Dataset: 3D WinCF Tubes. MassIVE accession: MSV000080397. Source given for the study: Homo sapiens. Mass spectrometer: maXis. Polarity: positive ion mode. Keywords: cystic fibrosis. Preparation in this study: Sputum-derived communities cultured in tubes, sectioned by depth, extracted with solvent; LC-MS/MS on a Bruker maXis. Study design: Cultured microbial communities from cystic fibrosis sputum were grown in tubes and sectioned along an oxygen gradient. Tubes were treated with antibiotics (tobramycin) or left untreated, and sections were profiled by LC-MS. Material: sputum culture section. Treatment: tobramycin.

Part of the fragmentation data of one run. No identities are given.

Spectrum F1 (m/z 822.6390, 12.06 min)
[x:822.640 I:10000; x:763.481 I:731; x:628.601 I:1218; x:507.371 I:1133; x:506.015 I:731; x:505.948 I:695; x:432.258 I:779; x:301.311 I:718; x:264.274 I:718; x:203.066 I:816; x:192.188 I:718; x:191.137 I:731; x:117.088 I:743; x:87.048 I:731]

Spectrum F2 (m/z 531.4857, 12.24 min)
[x:531.482 I:10000; x:386.380 I:1581; x:380.177 I:1702; x:339.085 I:2006; x:311.019 I:1581; x:279.240 I:1702; x:277.155 I:1581; x:239.126 I:1854; x:235.153 I:1885; x:211.032 I:2067; x:209.142 I:1702; x:203.106 I:1885; x:151.098 I:1550; x:133.065 I:2067]

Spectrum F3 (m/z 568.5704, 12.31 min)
[x:568.576 I:5488; x:566.557 I:1805; x:312.318 I:3103; x:310.313 I:2939; x:284.290 I:5835; x:283.286 I:2708; x:282.312 I:2107; x:282.280 I:10000; x:267.066 I:1412; x:240.265 I:1921; x:229.123 I:1597; x:228.976 I:1713; x:133.086 I:2593; x:125.067 I:1713]

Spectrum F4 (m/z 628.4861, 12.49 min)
[x:562.509 I:2040; x:561.600 I:1003; x:561.501 I:6694; x:560.499 I:10000; x:485.238 I:987; x:402.076 I:1053; x:342.306 I:1053; x:313.276 I:1743; x:290.360 I:1118; x:283.182 I:938; x:165.127 I:905; x:135.124 I:1398; x:113.135 I:1102; x:97.100 I:1036]

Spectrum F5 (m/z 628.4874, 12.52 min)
[x:562.505 I:1733; x:561.606 I:599; x:561.499 I:3591; x:560.502 I:10000; x:486.444 I:590; x:449.676 I:697; x:356.289 I:509; x:313.273 I:849; x:265.207 I:679; x:264.276 I:536; x:239.237 I:608; x:127.069 I:527; x:101.070 I:599; x:95.083 I:822]

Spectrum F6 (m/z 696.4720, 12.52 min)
[x:694.631 I:2209; x:693.636 I:1012; x:562.505 I:936; x:562.185 I:685; x:561.565 I:870; x:561.501 I:3167; x:560.575 I:1317; x:560.500 I:10000; x:488.291 I:653; x:312.296 I:642; x:250.040 I:980; x:244.163 I:631; x:173.159 I:718; x:107.972 I:664]

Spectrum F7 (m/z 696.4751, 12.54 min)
[x:694.640 I:1522; x:562.507 I:906; x:561.572 I:701; x:561.504 I:3599; x:560.500 I:10000; x:551.496 I:1002; x:505.279 I:676; x:311.297 I:724; x:291.215 I:749; x:205.100 I:701; x:149.130 I:749; x:131.039 I:773; x:116.082 I:773; x:87.041 I:1099]

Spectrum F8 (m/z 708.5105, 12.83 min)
[x:664.467 I:4868; x:663.456 I:8008; x:608.398 I:5752; x:607.391 I:10000; x:606.576 I:1334; x:552.333 I:5996; x:551.330 I:4248; x:510.572 I:1898; x:496.270 I:3308; x:495.266 I:6543; x:439.204 I:1542; x:242.282 I:1165; x:198.117 I:1184; x:174.149 I:1372]

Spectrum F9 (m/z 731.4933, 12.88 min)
[x:689.462 I:593; x:688.449 I:1970; x:687.443 I:7437; x:686.529 I:740; x:686.438 I:10000; x:685.438 I:735; x:184.071 I:914]

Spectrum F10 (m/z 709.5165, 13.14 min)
[x:707.628 I:1354; x:664.453 I:3848; x:663.455 I:8208; x:643.524 I:2373; x:608.391 I:2338; x:607.397 I:10000; x:552.333 I:5728; x:551.329 I:7065; x:497.270 I:1705; x:496.271 I:4604; x:495.267 I:6733; x:439.207 I:1388; x:187.086 I:1863; x:184.073 I:2461]

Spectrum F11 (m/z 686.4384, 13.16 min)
[x:686.438 I:10000; x:670.983 I:1026; x:618.513 I:1447; x:549.492 I:1227; x:450.288 I:989; x:429.341 I:970; x:320.222 I:970; x:319.674 I:1301; x:283.164 I:1319; x:215.161 I:1044; x:179.092 I:970; x:158.964 I:1227; x:118.093 I:934; x:81.067 I:989]
